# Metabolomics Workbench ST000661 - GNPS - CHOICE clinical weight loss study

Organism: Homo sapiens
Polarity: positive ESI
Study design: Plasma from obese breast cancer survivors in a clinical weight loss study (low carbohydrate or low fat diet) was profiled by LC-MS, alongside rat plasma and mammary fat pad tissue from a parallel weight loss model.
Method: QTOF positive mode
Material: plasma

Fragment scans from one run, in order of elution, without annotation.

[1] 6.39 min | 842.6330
184.0735 21
659.4980 4
783.4904 3
784.5860 100
784.6879 2
842.6235 43

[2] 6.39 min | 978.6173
184.0735 11
784.5842 100
978.6130 15

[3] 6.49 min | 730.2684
184.0722 100

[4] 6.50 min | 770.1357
86.0974 3
125.0021 11
166.0636 3
184.0744 100
185.0788 12
186.0798 10
187.0884 2
265.2535 3
306.2733 1
443.2569 3
478.3286 2
480.3369 4
502.3223 10
601.5109 46
628.5394 4
742.5684 8

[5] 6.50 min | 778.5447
184.0738 22
354.2869 1
478.3256 3
502.3251 3
579.5341 90
637.5187 100
637.5624 1

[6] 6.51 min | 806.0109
125.0006 2
184.0734 100
184.0987 2
185.0756 4
651.5360 14
784.5782 5
792.5891 24

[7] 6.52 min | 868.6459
184.0746 22
771.5760 1
810.5965 100
810.6501 4
868.6409 29

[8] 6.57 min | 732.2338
86.1023 2
125.0002 5
166.0598 1
184.0732 100
185.0773 3
730.2866 1

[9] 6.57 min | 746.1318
86.0976 3
125.0011 6
184.0732 100
185.0764 18
186.0773 5
743.2196 2

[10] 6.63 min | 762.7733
86.0990 3
125.0009 7
166.0629 1
184.0738 100
185.0762 55
186.0780 30
497.3421 2
498.3435 2
579.5242 1
760.1736 13

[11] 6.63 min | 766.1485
86.0983 5
125.0008 13
166.0565 2
184.0733 100
185.0766 60
186.0778 32
186.8811 2
187.0858 4
253.2537 2
498.3411 3
505.3437 3
579.5350 7
580.5375 34
581.5420 2
625.5159 65
762.5796 29
762.6075 17
762.6586 2

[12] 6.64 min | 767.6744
184.0730 26
185.0774 4
341.3043 2
342.3092 2
582.5419 2
584.5270 1
625.5171 7
626.5212 100
708.4980 2
765.1448 1

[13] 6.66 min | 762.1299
86.0983 2
125.0001 6
184.0736 100
185.0760 17
759.1710 3

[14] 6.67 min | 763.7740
124.9997 4
184.0735 100
185.0764 45
186.0778 35
187.0799 5
761.1755 7

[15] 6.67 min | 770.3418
125.0002 4
184.0725 100
185.0761 10
186.0767 4
760.5786 17
761.5891 32
762.5942 15
768.1587 2

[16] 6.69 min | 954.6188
184.0730 13
760.5830 100
954.6130 17

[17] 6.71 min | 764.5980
184.0736 12
185.0767 6
186.0780 6
187.0808 2
253.2552 1
327.2894 1
340.2849 1
579.5345 78
623.4991 1
764.5957 100

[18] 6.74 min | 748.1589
125.0043 8
184.0742 100
385.2922 9

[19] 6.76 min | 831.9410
86.1029 8
124.9989 2
166.0622 7
184.0733 100
185.0763 11
186.0794 10
648.5903 7
668.4720 10
772.5352 4
772.5578 11
786.5935 4
810.5836 15
810.6100 15
811.6099 6
828.5788 7

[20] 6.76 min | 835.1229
86.0981 2
125.0002 5
184.0732 100
831.9490 2

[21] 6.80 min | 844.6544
184.0731 22
786.5930 100
786.6547 3
844.6497 15

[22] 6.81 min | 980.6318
184.0729 14
786.5988 100
980.6286 20

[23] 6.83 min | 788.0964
86.0985 3
125.0006 6
166.0630 1
184.0738 100
185.0764 21
785.1030 5

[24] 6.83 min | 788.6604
86.0984 2
125.0004 6
184.0740 100
185.0765 47
186.0781 21
525.3731 1
526.3785 1
786.1073 11

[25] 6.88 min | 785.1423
86.0958 2
125.0000 3
166.0656 1
184.0737 100
185.0767 7
502.3159 1
603.5385 2
761.5937 2
782.5845 1

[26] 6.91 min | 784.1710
86.0962 2
125.0017 14
184.0736 100
185.0844 10
361.2682 10
600.5487 5

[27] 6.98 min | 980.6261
184.0735 11
786.6003 100
980.6296 26

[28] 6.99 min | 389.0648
116.9681 36
134.9800 5
152.9888 3
195.0360 100
371.0535 12
389.0687 5

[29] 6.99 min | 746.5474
86.0988 1
125.0005 3
184.0742 100
185.0756 3
603.5360 5
604.5376 6
605.5413 37
744.2351 7

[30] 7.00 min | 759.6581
125.0004 2
184.0743 100
185.0776 8
604.5345 3
741.6313 1
746.6089 1
757.1735 3

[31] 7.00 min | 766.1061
125.0074 7
184.0735 100
185.0768 26
580.5450 31
723.4957 34
766.1035 18

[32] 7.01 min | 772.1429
86.0989 2
125.0007 3
184.0737 100
185.0790 3
505.3554 2
628.5319 2
629.5526 1
630.5428 3
630.5847 2

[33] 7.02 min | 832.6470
184.0731 40
185.0789 7
506.3612 16
507.3688 8
625.5294 3
627.5279 3
627.5640 4
649.5142 31
649.5461 9
749.4937 6
773.5054 34
773.5699 12
774.6008 100
829.9577 11

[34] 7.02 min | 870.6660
184.0738 13
812.6158 100
870.6573 29

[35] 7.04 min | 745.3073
184.0726 33
185.0770 4
603.5348 74
604.5369 100
604.5771 7
742.2068 1
743.2452 2

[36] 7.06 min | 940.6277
184.0730 12
745.5882 1
746.6060 100
940.6361 28

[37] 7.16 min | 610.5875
59.0666 33
264.2658 1
312.2560 7
338.2734 7
575.4916 28
593.5049 14
610.5837 100

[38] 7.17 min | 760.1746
86.0988 3
125.0013 6
166.0625 1
184.0731 100
185.0744 2
236.2345 1
741.6203 4
757.1942 1
757.2281 3

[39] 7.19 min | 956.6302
124.9996 2
184.0725 26
762.5984 100
956.6313 19

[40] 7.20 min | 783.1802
184.0719 100

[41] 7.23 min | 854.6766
184.0733 18
794.0995 3
794.5150 2
795.3422 2
796.6213 100

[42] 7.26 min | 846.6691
125.0002 1
184.0735 50
788.6131 100
838.6451 1

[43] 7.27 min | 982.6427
184.0731 11
788.6143 100
982.6447 19

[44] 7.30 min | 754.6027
203.1775 1
269.2292 2
270.2304 1
294.3122 2
307.2979 2
330.2772 2
337.2731 2
361.2718 15
362.2754 24
363.2787 13
392.2925 10
393.2938 15
394.2971 8
418.3084 2
467.3332 1
485.2897 2
613.5519 100
736.5505 3

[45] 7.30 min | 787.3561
86.0977 2
125.0012 4
125.0151 1
184.0731 100
185.0768 14
186.0771 1
768.6368 6
769.6349 3
784.1614 5
784.2056 2
785.0907 2
785.2073 3

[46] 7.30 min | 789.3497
86.0981 2
125.0004 5
184.0734 100
185.0760 8
524.3810 1
786.0633 2
786.1404 1
787.0880 2
787.1468 2

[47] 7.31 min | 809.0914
146.9810 14
184.0741 94
476.3232 4
585.5728 7
624.5637 19
625.5683 86
625.5954 28
748.5818 26
749.5133 21
749.5610 100
749.5966 23
806.0482 5
806.1163 5

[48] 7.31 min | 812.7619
86.0988 2
125.0005 6
166.0625 1
184.0738 100
185.0760 32
794.6594 12
810.0941 10

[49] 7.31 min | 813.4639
86.0995 2
125.0004 6
184.0732 100
185.0761 26
186.0781 5
611.5950 2
794.6580 2
794.6810 1
795.6627 4
810.0823 2
811.1044 2

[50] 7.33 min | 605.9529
147.1145 6
159.0830 9
193.0415 6
215.1426 17
223.0527 31
241.0632 7
243.1728 8
271.2057 33
279.1146 100
297.1239 11
335.1760 73
336.1827 11
343.0884 10
353.1882 6
437.1217 7
493.1860 11
549.2578 23
550.2540 7

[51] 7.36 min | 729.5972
295.3252 4
307.2931 3
337.2726 100
338.2774 87
338.3063 3
339.2910 12
340.2924 9
391.2841 5
392.0553 3
392.2908 38
393.2928 55
460.2797 6
460.3001 5
461.2782 6
587.5376 5
588.5400 37
711.5823 4
711.6161 4

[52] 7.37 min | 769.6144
164.0074 2
184.0724 9
185.0744 1
262.2570 3
342.3093 1
390.3765 1
579.5320 1
606.5687 1
610.5933 16
626.6141 2
626.6247 1
628.5296 7
628.6043 49
708.5717 3
726.5074 3
751.6060 5
751.6745 1
769.6028 100

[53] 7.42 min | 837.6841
125.0021 1
146.9832 1
184.0729 35
185.0752 1
554.3339 1
632.5634 2
653.5453 1
654.5507 9
654.6127 1
777.5429 1
778.5463 16
821.6426 1
834.9579 2
837.6779 100

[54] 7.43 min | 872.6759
184.0731 21
528.3041 1
813.5636 3
814.6300 100

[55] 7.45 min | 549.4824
81.0686 1
121.0984 3
135.1201 2
237.2272 2
237.2472 3
264.2640 6
264.2788 3
265.2709 17
549.4872 100

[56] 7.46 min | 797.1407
184.0753 22
572.5725 2
590.5800 23
603.0300 30
612.5646 100
612.5914 12
613.5681 58
655.5706 5
736.5273 2
736.5580 60
737.5671 36
737.5951 2
795.6036 12
795.6275 22

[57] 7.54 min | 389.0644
114.9540 1
116.9686 32
134.9792 4
152.9912 1
195.0362 100
329.0049 1
371.0544 16
389.0674 3

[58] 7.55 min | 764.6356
125.0021 2
184.0750 18
185.0812 5
186.0765 1
236.2365 1
262.2535 10
264.2629 2
340.2878 2
579.4973 1
579.5368 100
584.5648 7
584.5944 3
586.5879 2
602.5901 5
623.4948 2
663.4566 6
762.1005 5

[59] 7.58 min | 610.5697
239.2362 2
245.2286 2
263.2366 4
311.2584 13
313.2741 59
331.2908 1
337.2738 55
339.2886 18
355.0720 1
575.5027 100
593.5112 8
608.6110 1

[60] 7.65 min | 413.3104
162.9468 50
222.0154 5
232.9830 59
264.2674 10
281.1954 5
293.0012 42
404.3109 65
413.3126 100

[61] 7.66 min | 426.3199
82.0674 1
86.0992 3
86.1106 1
118.9191 1
136.9314 10
162.9452 26
195.0287 4
205.0927 1
222.0222 10
264.2682 14
294.2057 3
374.3779 2
404.3246 3
417.3166 12
417.3405 1
426.3178 100

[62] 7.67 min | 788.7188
86.0986 2
125.0002 4
184.0738 100
185.0762 24
770.6593 8
786.1646 6

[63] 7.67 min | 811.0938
184.0733 13
617.2037 9
626.5834 69
627.5878 57
627.6190 9
750.5740 56
751.5838 100

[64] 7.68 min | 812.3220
184.0756 100
586.5977 15
627.5886 10
631.6360 15
750.6185 22
751.6062 5
776.6016 22
782.6243 25
782.6588 39
787.6663 53
788.6611 53
809.6534 34
810.6638 97

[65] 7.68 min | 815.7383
125.0005 3
184.0739 100
185.0768 34
186.0783 12
797.6788 8
813.1028 6

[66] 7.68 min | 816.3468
86.0981 2
125.0009 3
184.0734 100
185.0759 36
186.0808 14
187.2284 2
797.6783 4
813.0774 3
813.0975 2

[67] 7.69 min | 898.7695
71.0823 1
86.0996 6
184.0727 11
198.0905 4
507.2917 1
652.6010 16
776.5941 20
827.7009 6
827.7280 1
835.6639 5
838.6302 2
839.6111 3
840.6364 1
895.8526 3
895.9328 2
898.7743 100

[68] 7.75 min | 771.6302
184.0732 4
264.2686 7
390.3741 2
612.6063 34
630.6170 94
710.5856 4
753.6266 13
771.6341 100

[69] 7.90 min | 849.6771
184.0728 2
666.6135 11
790.6057 21
846.9799 1
849.6758 100

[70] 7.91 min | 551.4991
57.0721 2
109.1045 1
239.2382 2
283.2014 2
549.7793 2
551.5045 100

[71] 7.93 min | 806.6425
184.0733 18
185.0754 2
186.0788 2
361.2708 6
361.3100 1
387.2861 2
420.3266 1
446.3355 4
484.2848 1
623.5004 2
665.5867 1
665.6410 1
747.4980 1
747.6172 1
792.6917 1
804.0728 1
806.6424 100

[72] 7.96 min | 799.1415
184.0754 8
217.0195 31
265.2694 3
339.2822 7
411.0457 100
587.0509 19
605.0799 21
617.4863 10
617.5129 79
617.5394 22
617.5635 5
618.6296 5
799.1309 22

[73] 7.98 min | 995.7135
184.0733 14
801.6852 100
995.7179 25

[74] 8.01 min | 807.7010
125.0007 1
184.0739 14
185.0778 1
359.2575 1
387.2912 1
388.2943 2
448.3546 1
449.3614 1
594.6169 1
624.5419 1
624.5804 1
624.6270 8
666.5974 4
748.4880 1
748.5740 1
748.6201 18
801.6819 3
807.6895 100
